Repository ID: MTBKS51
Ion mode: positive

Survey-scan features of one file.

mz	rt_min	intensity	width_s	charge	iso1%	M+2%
719.517	17.43	6.0e1	5	-	-	-
519.434	17.44	1.3e2	12	-	-	-
701.558	17.44	1.2e2	8	-	-	-
512.496	17.44	1.1e2	27	-	-	-
733.510	17.44	9.7e1	3	-	-	-
834.200	17.44	6.7e1	13	-	-	-
788.601	17.44	5.3e1	3	-	-	-
612.505	17.44	1.4e2	6	-	-	-
581.546	17.44	1.3e2	9	-	-	-
465.392	17.44	1.2e2	5	-	-	-
525.489	17.44	1.2e2	14	-	-	-
746.525	17.44	8.8e1	4	-	-	-
702.651	17.44	7.4e1	6	-	-	-
689.640	17.44	5.3e1	7	-	-	-
758.569	17.44	4.2e1	3	-	-	-
767.485	17.45	1.3e2	4	-	-	-
748.421	17.45	1.2e2	3	-	-	-
731.410	17.45	1.2e2	3	-	-	-
691.382	17.45	1.1e2	2	-	-	-
638.617	17.45	1.1e2	5	-	-	-
651.613	17.45	9.7e1	5	-	-	-
780.498	17.45	7.6e1	2	-	-	-
425.362	17.45	7.4e1	4	-	-	-
833.207	17.45	6.7e1	8	-	-	-
730.688	17.45	4.9e1	7	-	-	-
322.286	17.45	4.8e1	4	-	-	-
664.629	17.46	1.3e2	14	-	-	-
607.566	17.46	1.3e2	8	-	-	-
563.505	17.46	1.3e2	5	-	-	-
526.507	17.46	1.2e2	7	-	-	-
366.307	17.46	1.1e2	14	-	-	-
623.594	17.46	1.1e2	6	-	-	-
686.419	17.46	9.3e1	2	-	-	-
449.369	17.46	9.0e1	3	-	-	-
352.293	17.46	5.5e1	4	-	-	-
195.118	17.46	3.6e1	3	-	-	-
585.469	17.47	1.3e2	18	-	-	-
511.477	17.47	1.1e2	7	-	-	-
689.503	17.47	1.0e2	17	1	58	-
467.400	17.47	9.8e1	6	-	-	-
541.529	17.47	6.1e1	14	-	-	-
694.682	17.47	5.3e1	8	-	-	-
577.512	17.48	1.4e2	5	-	-	-
589.512	17.48	1.3e2	3	-	-	-
584.473	17.48	1.3e2	4	-	-	-
672.605	17.48	1.1e2	9	-	-	-
459.334	17.48	1.0e2	9	-	-	-
633.578	17.48	8.1e1	3	-	-	-
583.575	17.48	6.6e1	14	-	-	-
716.654	17.48	6.5e1	6	-	-	-
732.677	17.48	4.8e1	3	-	-	-
565.520	17.49	1.3e2	8	-	-	-
512.396	17.49	1.3e2	4	-	-	-
626.535	17.49	1.3e2	7	-	-	-
490.407	17.49	1.1e2	11	-	-	-
595.567	17.49	1.1e2	6	-	-	-
712.603	17.49	1.0e2	5	-	-	-
746.543	17.49	9.8e1	6	1	63	-
692.658	17.49	8.8e1	7	-	-	-
447.343	17.49	8.5e1	5	-	-	-
627.517	17.49	8.5e1	4	-	-	-
706.671	17.49	8.1e1	6	-	-	-
554.429	17.49	5.8e1	7	-	-	-
603.517	17.50	1.3e2	3	-	-	-
698.578	17.50	1.2e2	8	-	-	-
701.576	17.50	1.1e2	6	-	-	-
690.646	17.50	1.1e2	14	-	-	-
441.328	17.50	9.6e1	5	-	-	-
655.531	17.50	9.1e1	5	-	-	-
472.368	17.50	5.0e1	10	-	-	-
535.475	17.50	1.4e2	13	-	-	-
558.457	17.51	1.3e2	4	-	-	-
533.460	17.51	1.2e2	6	-	-	-
652.624	17.51	1.2e2	7	-	-	-
451.380	17.51	1.1e2	28	-	-	-
481.429	17.51	1.0e2	7	-	-	-
584.587	17.51	6.0e1	5	-	-	-
716.526	17.51	5.6e1	8	-	-	-
761.553	17.51	4.7e1	9	-	-	-
349.281	17.51	4.1e1	6	-	-	-
624.607	17.52	1.4e2	9	-	-	-
563.498	17.52	1.3e2	4	-	-	-
575.499	17.52	1.2e2	6	-	-	-
483.414	17.52	1.2e2	5	-	-	-
692.643	17.52	1.0e2	3	-	-	-
439.380	17.52	9.7e1	15	-	-	-
514.407	17.52	9.4e1	14	-	-	-
501.388	17.52	9.1e1	8	-	-	-
423.339	17.52	8.7e1	8	-	-	-
625.503	17.52	6.9e1	5	-	-	-
727.593	17.52	6.3e1	8	-	-	-
338.333	17.52	5.5e1	6	-	-	-
685.182	17.52	5.2e1	3	-	-	-
906.221	17.52	4.2e1	4	1	90	-
491.406	17.53	1.1e2	14	-	-	-
490.415	17.53	1.1e2	11	-	-	-
479.415	17.53	1.1e2	6	-	-	-
495.442	17.53	1.1e2	9	-	-	-
616.437	17.53	9.3e1	13	-	-	-
453.393	17.53	9.2e1	11	-	-	-
425.356	17.53	8.8e1	11	-	-	-
569.453	17.53	8.6e1	6	-	-	-
379.297	17.53	8.6e1	4	-	-	-
617.443	17.53	7.4e1	10	-	-	-
667.547	17.53	6.9e1	3	-	-	-
541.414	17.53	6.8e1	7	-	-	-
832.605	17.53	4.6e1	3	-	-	-
503.403	17.54	1.2e2	8	-	-	-
489.391	17.54	9.7e1	10	-	-	-
421.338	17.54	9.7e1	12	-	-	-
651.631	17.54	8.3e1	3	-	-	-
533.348	17.54	8.2e1	11	-	-	-
409.336	17.54	7.9e1	7	-	-	-
102.089	17.54	7.5e1	26	-	-	-
497.375	17.54	5.8e1	10	-	-	-
383.321	17.54	5.2e1	5	-	-	-
513.496	17.54	4.9e1	4	-	-	-
464.398	17.55	1.3e2	22	-	-	-
397.332	17.55	9.7e1	8	-	-	-
525.499	17.55	8.2e1	6	-	-	-
474.374	17.55	7.6e1	7	-	-	-
527.507	17.55	6.7e1	7	-	-	-
591.522	17.55	1.4e2	5	-	-	-
593.551	17.55	1.4e2	23	-	-	-
670.562	17.55	1.4e2	5	-	-	-
615.486	17.55	1.3e2	5	-	-	-
619.553	17.55	1.2e2	4	-	-	-
621.571	17.55	1.2e2	7	-	-	-
671.539	17.55	1.1e2	6	-	-	-
499.382	17.55	1.0e2	17	-	-	-
647.603	17.55	9.2e1	6	-	-	-
726.606	17.55	8.9e1	8	-	-	-
661.603	17.55	8.9e1	9	-	-	-
488.386	17.55	8.6e1	8	-	-	-
467.407	17.55	8.6e1	3	-	-	-
448.370	17.55	8.5e1	14	-	-	-
645.578	17.55	7.8e1	4	-	-	-
583.461	17.55	7.8e1	6	-	-	-
567.439	17.55	6.4e1	4	-	-	-
426.383	17.55	6.2e1	9	-	-	-
833.194	17.55	5.5e1	5	-	-	-
382.321	17.55	4.7e1	2	-	-	-
705.674	17.55	4.6e1	4	-	-	-
610.600	17.56	1.4e2	5	-	-	-
579.533	17.56	1.3e2	6	-	-	-
585.461	17.56	1.2e2	3	-	-	-
519.438	17.56	1.2e2	13	-	-	-
466.405	17.56	1.1e2	3	-	-	-
479.407	17.56	1.1e2	7	-	-	-
712.595	17.56	9.6e1	8	-	-	-
677.607	17.56	8.4e1	4	-	-	-
555.440	17.56	8.2e1	4	-	-	-
542.538	17.56	4.7e1	11	-	-	-
685.171	17.56	4.4e1	4	-	-	-
603.527	17.57	1.4e2	7	-	-	-
581.553	17.57	1.1e2	3	-	-	-
545.449	17.57	1.0e2	7	-	-	-
502.409	17.57	8.3e1	7	-	-	-
669.557	17.57	8.1e1	5	-	-	-
711.587	17.57	7.6e1	15	-	-	-
405.302	17.57	6.7e1	6	-	-	-
500.387	17.57	6.6e1	4	-	-	-
406.317	17.57	4.3e1	4	-	-	-
432.334	17.57	3.7e1	5	-	-	-
577.519	17.58	1.4e2	13	-	-	-
596.481	17.58	1.3e2	4	-	-	-
553.515	17.58	1.2e2	4	-	-	-
704.653	17.58	8.0e1	4	-	-	-
486.368	17.58	5.5e1	8	-	-	-
899.723	17.58	5.0e1	7	-	-	-
444.330	17.58	4.7e1	7	-	-	-
654.554	17.59	1.1e2	6	-	-	-
568.450	17.59	7.3e1	3	-	-	-
567.431	17.59	5.3e1	4	-	-	-
639.633	17.59	4.9e1	3	-	-	-
906.233	17.59	3.6e1	4	-	-	-
540.422	17.60	8.9e1	9	-	-	-
397.335	17.60	7.8e1	3	-	-	-
442.416	17.60	5.1e1	9	-	-	-
523.841	17.60	4.1e1	4	-	-	-
489.324	17.61	1.3e2	5	1	36	-
674.613	17.61	1.3e2	11	-	-	-
654.566	17.61	1.1e2	9	-	-	-
443.319	17.61	1.1e2	47	-	-	-
643.536	17.61	1.1e2	11	-	-	-
511.482	17.61	9.9e1	3	-	-	-
229.139	17.61	6.2e1	11	-	-	-
359.224	17.61	5.4e1	10	-	-	-
555.547	17.61	5.4e1	7	-	-	-
412.373	17.61	4.8e1	3	-	-	-
505.302	17.61	4.6e1	6	-	-	-
833.210	17.61	4.1e1	9	-	-	-
429.303	17.61	1.1e2	14	1	42	-
797.123	17.61	9.6e1	3	-	-	-
652.535	17.61	8.7e1	5	-	-	-
665.645	17.61	5.2e1	8	-	-	-
589.381	17.61	4.1e1	4	-	-	-
232.011	17.61	4.1e1	3	-	-	-
415.286	17.62	1.1e2	11	-	-	-
371.267	17.62	9.3e1	14	-	-	-
